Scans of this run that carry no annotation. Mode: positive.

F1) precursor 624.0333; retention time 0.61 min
245.934 11
289.944 11
290.925 10
331.955 19
373.961 14
393.970 41
413.974 19
415.973 13
455.988 19
475.992 27
477.988 62
540.005 127
541.009 14
558.014 41
622.029 999
624.031 30

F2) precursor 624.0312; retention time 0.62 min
269.934 15
287.947 15
291.936 16
329.959 14
331.952 17
351.961 12
393.971 31
413.976 34
415.975 29
455.986 26
457.980 12
475.994 29
477.989 50
540.004 129
541.008 19
558.015 62
622.029 999
624.032 22

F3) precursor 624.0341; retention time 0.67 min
269.939 11
287.947 11
289.945 18
291.939 13
331.954 25
351.959 14
353.954 11
393.969 56
413.974 21
415.976 17
455.986 25
475.996 34
477.989 59
540.005 137
541.007 29
558.016 44
622.029 999
624.034 28

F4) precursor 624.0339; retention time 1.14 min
204.973 10
290.928 11
329.957 17
331.952 20
351.961 20
353.955 12
393.970 38
413.975 28
415.973 21
455.986 27
457.980 15
475.994 25
477.988 51
540.006 124
541.005 16
558.014 38
622.029 999
624.030 40

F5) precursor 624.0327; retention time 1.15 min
289.942 16
331.954 20
353.954 11
393.968 32
413.977 24
415.973 24
455.989 20
475.992 40
477.990 60
540.006 157
541.010 15
558.016 47
559.021 11
622.029 999
624.034 27

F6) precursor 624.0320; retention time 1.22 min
191.964 10
269.939 13
289.943 15
331.952 30
333.942 13
351.959 12
373.964 11
393.971 34
413.976 25
415.972 20
455.987 29
457.982 15
475.994 26
477.989 47
540.006 120
558.014 38
622.029 999
624.031 25

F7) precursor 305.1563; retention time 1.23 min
101.082 124
115.086 108
117.888 103
127.021 102
146.860 88
165.140 106
179.124 95
187.934 99
194.945 105
194.975 95
196.923 97
209.037 95
215.950 100
221.134 106
238.921 89
245.884 102
245.916 94
305.155 999

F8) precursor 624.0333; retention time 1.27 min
125.990 14
289.946 12
329.958 11
331.954 18
373.961 16
393.971 38
395.966 11
413.979 32
415.973 31
455.986 24
457.986 17
475.992 37
477.987 57
540.005 106
541.006 32
558.016 49
622.029 999
624.031 27

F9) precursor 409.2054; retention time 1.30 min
146.066 223
173.133 179
205.050 179
212.086 174
232.980 189
234.031 209
290.916 169
316.237 214
319.838 221
333.244 243
334.822 169
341.231 187
350.191 182
391.190 837
392.201 238
393.204 295
407.184 295
409.203 999

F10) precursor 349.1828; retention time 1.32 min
68.014 70
110.072 71
112.074 74
129.107 81
134.110 66
154.995 65
158.080 64
165.032 75
207.049 64
209.026 67
259.029 78
267.170 81
279.250 77
285.091 137
293.046 65
312.194 66
329.080 103
349.183 999

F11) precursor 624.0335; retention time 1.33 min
289.945 18
291.935 11
311.947 12
329.958 14
331.953 25
351.961 23
353.955 11
393.969 25
413.977 19
415.973 17
455.988 27
457.982 12
475.993 28
477.987 62
540.007 149
558.014 47
622.030 999
624.032 29

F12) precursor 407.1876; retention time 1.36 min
110.071 77
122.997 87
184.992 70
197.104 67
217.933 63
251.089 98
324.203 74
326.810 63
329.825 60
341.233 94
343.190 72
348.014 70
349.184 452
350.184 139
359.243 67
404.025 65
405.292 65
407.187 999

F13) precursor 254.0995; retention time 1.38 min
97.974 136
119.089 114
120.104 106
143.000 103
145.068 108
154.949 109
163.022 141
172.097 999
173.105 113
182.903 98
185.051 103
185.103 108
194.077 190
195.914 99
196.887 116
211.152 96
213.036 113
245.019 101

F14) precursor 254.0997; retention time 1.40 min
87.050 231
101.064 129
107.059 109
112.077 96
116.961 143
132.032 118
138.031 136
161.015 102
163.037 105
172.097 999
173.100 166
177.118 112
179.002 154
188.990 102
202.875 102
210.932 98
212.920 92
234.928 144

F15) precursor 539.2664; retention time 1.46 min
93.046 48
187.031 54
235.120 54
242.174 48
254.094 89
287.947 64
305.022 54
321.089 64
332.857 51
339.109 49
392.761 60
400.151 49
452.226 53
481.259 170
493.112 66
523.269 71
537.168 49
539.267 999

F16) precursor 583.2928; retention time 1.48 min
167.831 73
183.118 69
215.049 71
293.083 72
303.939 69
305.045 69
331.951 78
333.713 69
344.202 85
395.034 73
395.405 86
397.939 78
435.418 76
467.654 73
471.250 81
525.292 78
529.730 72
583.292 999

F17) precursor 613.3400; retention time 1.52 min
129.105 99
146.064 103
157.087 96
190.914 96
219.123 96
225.098 103
337.201 97
342.033 100
345.287 103
366.030 96
449.479 97
480.992 96
485.983 93
492.305 130
512.443 112
528.907 108
545.335 99
613.340 999

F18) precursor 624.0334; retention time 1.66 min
274.933 11
289.943 15
329.959 13
331.954 23
351.960 19
353.954 13
393.971 48
413.976 26
415.975 28
455.988 39
457.977 13
475.992 36
477.991 51
540.007 123
541.007 24
558.016 54
622.029 999
624.034 27

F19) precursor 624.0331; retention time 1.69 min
269.937 14
289.940 24
311.944 14
331.953 28
393.969 45
413.975 32
415.971 31
455.986 55
457.986 24
475.995 34
476.995 16
477.988 56
478.990 15
540.005 159
541.005 24
558.016 45
622.029 999
624.035 33

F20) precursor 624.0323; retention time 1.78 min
290.928 12
331.953 21
351.959 10
393.969 34
413.979 24
415.972 28
455.985 20
457.986 14
475.992 35
477.987 44
540.006 158
541.008 11
558.016 46
622.029 999
624.031 23

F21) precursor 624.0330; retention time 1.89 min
125.992 17
289.944 19
333.948 13
351.961 19
373.964 14
393.968 39
413.976 19
415.974 15
455.987 35
457.988 17
475.993 39
477.990 59
520.002 15
540.006 113
541.009 18
558.016 53
622.029 999
624.035 21

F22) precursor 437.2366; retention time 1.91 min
90.979 116
115.956 114
172.100 216
173.099 120
176.991 116
178.048 112
185.135 123
197.060 118
211.149 138
233.144 123
236.968 116
254.105 123
270.177 140
284.929 151
316.186 159
341.938 138
361.137 120
437.236 999

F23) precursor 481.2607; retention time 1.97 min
111.091 78
140.075 87
172.099 94
173.097 100
173.136 76
204.101 74
205.073 92
207.030 74
261.090 77
261.149 87
274.929 90
276.223 76
289.068 87
310.987 74
391.140 94
447.711 84
449.188 74
481.262 999

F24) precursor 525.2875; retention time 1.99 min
169.051 62
172.100 67
222.105 69
234.865 63
235.166 62
252.023 63
254.094 105
272.017 63
291.130 66
296.256 133
310.678 75
323.180 70
342.074 69
404.065 68
405.245 63
462.976 67
463.708 90
525.288 999

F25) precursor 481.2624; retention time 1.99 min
159.084 86
159.980 75
172.098 114
247.033 86
257.113 81
274.224 76
282.111 95
284.034 76
307.111 104
327.155 91
331.216 83
353.951 75
379.699 78
392.892 77
404.241 75
412.334 76
413.235 76
481.260 999

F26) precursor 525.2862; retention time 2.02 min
105.033 106
139.112 66
172.098 105
229.094 57
238.977 56
271.103 58
275.084 56
280.088 74
285.075 67
287.115 63
287.202 57
365.206 66
373.184 60
374.153 64
464.277 64
468.256 67
495.845 61
525.289 999

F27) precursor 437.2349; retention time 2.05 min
137.028 88
154.934 91
155.009 94
159.084 181
164.069 88
169.105 94
202.013 94
232.131 97
235.133 139
244.167 105
250.067 93
279.161 87
320.844 100
331.211 105
351.114 100
351.185 108
402.329 96
437.234 999

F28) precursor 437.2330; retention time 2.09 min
95.051 111
130.085 91
132.060 85
186.129 96
205.107 102
208.110 102
212.086 90
213.112 148
238.062 93
257.111 96
259.077 108
262.956 86
263.059 110
275.906 110
325.253 110
368.808 100
371.811 103
437.237 999

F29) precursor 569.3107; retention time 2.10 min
113.065 101
187.115 106
212.086 100
225.110 83
226.948 89
232.022 92
286.936 110
294.979 87
298.090 89
312.665 90
313.083 98
377.181 97
381.148 106
386.902 86
463.113 87
526.255 86
546.366 93
569.316 999

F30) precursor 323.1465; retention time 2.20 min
94.063 55
130.078 52
138.129 51
139.067 51
155.004 52
167.067 55
187.010 50
233.081 54
238.160 52
239.073 54
251.126 348
252.124 50
254.084 61
260.008 58
283.154 61
290.019 50
308.031 134
323.145 999

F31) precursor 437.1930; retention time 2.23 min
107.987 139
135.118 135
158.080 171
169.116 151
171.031 133
172.095 149
177.092 144
195.034 137
212.092 174
230.067 149
243.128 139
254.097 130
265.221 133
292.842 176
304.127 139
332.933 137
338.144 156
437.192 999

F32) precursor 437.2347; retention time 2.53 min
124.020 57
142.058 60
146.064 53
184.890 57
198.077 55
245.801 50
254.101 65
268.107 52
293.114 57
308.898 54
309.062 52
332.890 55
383.321 61
387.149 50
393.272 65
399.221 58
422.350 51
437.236 999

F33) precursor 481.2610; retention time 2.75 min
155.066 87
168.039 90
184.887 165
193.007 111
203.181 72
252.117 100
254.103 130
298.241 79
315.956 99
343.226 126
349.225 74
374.214 72
399.408 87
408.223 75
461.435 83
479.270 103
479.326 84
481.260 999

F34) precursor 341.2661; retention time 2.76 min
88.988 85
95.088 74
109.112 94
135.046 85
137.131 80
143.114 78
159.079 75
159.114 77
175.103 78
186.892 85
212.109 82
215.169 71
234.140 87
250.255 73
276.266 98
287.158 80
339.236 80
341.266 999

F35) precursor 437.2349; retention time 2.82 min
132.083 89
137.096 65
139.145 61
151.155 59
172.099 64
184.892 123
230.136 68
317.169 70
337.136 65
343.262 103
357.817 82
371.144 69
391.205 65
396.180 64
397.273 65
422.426 65
435.310 71
437.235 999

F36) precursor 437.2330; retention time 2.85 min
151.150 60
165.148 59
167.033 60
175.103 56
198.063 66
214.245 55
270.109 68
271.329 67
283.171 60
287.270 56
303.124 56
311.997 70
332.712 63
371.248 55
422.262 58
434.353 55
435.220 71
437.237 999

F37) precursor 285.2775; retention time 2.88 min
92.054 519
114.065 535
117.069 873
119.085 999
121.101 841
135.078 944
135.115 519
145.102 535
149.099 582
159.078 841
159.117 511
173.110 527
182.065 582
183.113 802
201.132 669
225.162 558
227.147 669
229.170 606

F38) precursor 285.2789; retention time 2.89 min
95.083 660
105.068 684
121.102 999
128.144 395
134.105 413
136.088 432
137.870 407
143.086 395
149.100 468
149.131 413
159.080 419
171.117 388
173.096 580
182.092 388
187.110 487
213.129 407
228.905 456
269.241 395

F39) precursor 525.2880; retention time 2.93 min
111.123 64
126.979 71
195.081 74
220.157 68
249.112 106
252.883 71
254.078 69
299.953 71
301.142 64
334.837 67
373.238 63
453.890 69
455.836 63
506.485 63
522.601 105
523.274 97
523.471 75
525.287 999

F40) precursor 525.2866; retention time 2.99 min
102.056 65
172.094 130
184.907 78
185.076 103
221.120 60
221.229 61
226.948 91
238.869 62
240.078 72
252.875 99
285.809 73
290.957 68
310.997 74
449.391 58
469.457 72
476.447 58
523.291 95
525.288 999

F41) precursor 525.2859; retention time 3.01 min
109.103 68
133.026 61
135.120 61
158.080 60
172.097 63
184.887 123
220.080 60
252.877 95
254.098 59
275.081 79
291.245 61
328.786 64
343.130 61
356.176 63
368.011 60
451.314 66
522.596 105
525.288 999

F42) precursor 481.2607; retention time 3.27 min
69.080 60
142.058 45
148.978 47
156.162 53
184.887 122
191.120 46
232.092 48
244.842 49
278.859 64
282.826 70
282.950 51
321.948 53
367.298 45
375.199 55
439.355 50
440.309 50
479.243 47
481.261 999

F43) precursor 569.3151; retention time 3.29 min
161.083 106
161.104 101
162.071 85
184.887 224
185.896 82
186.086 103
186.105 81
198.965 95
223.960 93
226.950 92
283.268 98
284.262 82
285.813 148
303.818 89
330.230 84
348.810 81
363.195 103
569.311 999

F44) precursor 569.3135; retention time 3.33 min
158.962 97
161.955 100
184.890 277
186.887 84
242.991 86
284.296 130
297.901 86
308.723 110
355.145 84
373.230 90
383.122 93
391.179 84
399.249 103
407.096 86
418.875 90
510.878 95
567.288 92
569.314 999

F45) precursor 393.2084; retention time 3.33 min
95.084 99
121.102 102
153.030 124
158.995 186
167.042 103
170.991 103
172.098 159
173.007 163
174.990 177
184.925 111
189.008 102
191.043 97
221.185 99
227.083 112
296.178 102
301.139 147
349.182 111
393.211 999

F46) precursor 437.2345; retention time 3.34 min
88.971 124
163.149 96
174.998 83
184.890 244
189.015 113
192.066 84
203.856 107
221.191 90
243.885 103
246.886 87
259.173 96
275.124 91
298.839 87
306.102 83
310.938 83
322.787 84
435.222 91
437.234 999

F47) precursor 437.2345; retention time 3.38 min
107.049 99
118.987 82
148.988 83
150.996 104
160.993 107
162.130 99
167.149 97
184.883 80
189.010 89
190.900 86
213.031 97
238.875 92
243.841 102
251.915 92
347.188 85
352.203 80
383.305 96
437.236 999

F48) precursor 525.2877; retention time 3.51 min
123.125 80
170.081 74
170.907 66
184.896 85
211.144 62
222.879 79
226.063 87
237.091 67
246.106 74
322.045 66
325.809 71
352.991 66
363.283 64
365.206 74
387.779 62
452.768 67
522.995 64
525.289 999

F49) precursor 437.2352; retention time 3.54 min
106.079 74
122.066 64
136.989 68
158.080 83
161.993 77
167.015 69
184.888 123
187.847 79
192.927 65
207.033 74
213.127 77
218.891 75
252.872 84
254.880 64
317.169 73
323.223 67
392.206 74
437.235 999

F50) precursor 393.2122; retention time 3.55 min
140.987 64
149.021 104
159.081 60
162.081 63
164.967 59
170.990 69
183.072 65
189.007 90
204.888 59
214.985 60
223.096 61
258.946 70
264.832 79
283.067 59
322.252 66
329.222 63
391.187 66
393.208 999

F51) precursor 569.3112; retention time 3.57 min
141.105 113
144.848 125
171.987 113
172.096 193
187.110 134
198.892 109
200.136 121
214.883 113
226.951 210
252.880 127
284.017 115
296.945 115
337.097 142
362.128 134
442.841 140
450.251 115
567.292 140
569.312 999

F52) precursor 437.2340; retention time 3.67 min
149.022 45
158.084 78
172.102 107
197.250 48
211.855 46
212.088 76
214.042 45
222.081 57
233.083 46
236.840 61
254.975 54
275.863 52
314.908 45
337.764 49
357.216 45
398.939 45
421.254 45
437.236 999

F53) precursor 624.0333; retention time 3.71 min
125.991 12
309.947 13
331.953 28
351.957 18
352.947 18
393.971 21
413.978 15
415.973 32
455.988 37
457.982 13
475.995 60
477.989 66
493.998 16
540.005 122
558.017 52
559.018 21
622.030 999
624.033 12

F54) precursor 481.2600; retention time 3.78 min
130.084 57
172.098 132
201.040 52
202.033 54
226.978 52
245.050 50
245.128 55
252.038 49
254.096 69
285.947 63
288.838 52
289.024 64
298.825 56
314.842 49
322.794 52
360.933 52
479.063 52
481.259 999

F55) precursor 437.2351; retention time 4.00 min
160.967 86
170.945 89
184.968 89
202.132 97
202.898 86
206.102 93
230.912 93
246.867 94
252.916 92
256.883 88
264.774 96
310.359 89
325.880 90
330.179 89
334.182 93
346.999 111
356.998 108
437.235 999

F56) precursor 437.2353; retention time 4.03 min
127.096 127
147.060 114
176.940 129
177.203 127
211.140 109
250.139 112
290.784 144
297.089 147
300.342 124
301.784 134
323.394 111
323.831 109
332.973 126
351.777 114
368.850 114
375.839 111
403.362 119
437.236 999

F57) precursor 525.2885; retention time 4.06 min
169.033 113
197.060 117
214.909 124
261.093 117
265.878 128
285.148 117
305.813 110
314.793 131
376.220 110
391.978 113
403.143 117
405.021 112
433.951 142
468.407 126
486.711 115
491.759 115
511.693 113
525.287 999

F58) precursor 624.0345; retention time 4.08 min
191.957 18
289.943 28
331.957 25
351.960 17
373.963 16
393.971 45
395.968 20
413.976 22
415.972 26
455.985 30
457.982 14
475.992 23
477.990 51
478.987 26
540.006 141
558.017 68
622.030 999
624.031 22

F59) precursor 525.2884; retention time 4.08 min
114.988 74
137.924 75
169.918 75
189.103 75
248.900 122
304.927 73
330.916 71
352.781 72
392.856 83
396.818 75
399.793 77
411.862 72
415.327 75
432.292 73
441.115 82
459.133 115
481.948 77
525.287 999

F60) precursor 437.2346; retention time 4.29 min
140.935 123
203.856 145
204.933 155
214.918 225
216.951 136
248.906 173
251.036 121
256.021 113
277.850 118
285.174 116
310.167 118
319.013 109
331.218 124
333.212 113
346.059 183
371.945 118
387.821 118
437.237 999

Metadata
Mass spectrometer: maXis
Study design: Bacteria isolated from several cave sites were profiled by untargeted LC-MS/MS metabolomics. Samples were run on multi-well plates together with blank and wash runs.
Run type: blank
Project: Cave Bacteria Metabolic Profiling
Keywords: Cave Bacteria
Accession: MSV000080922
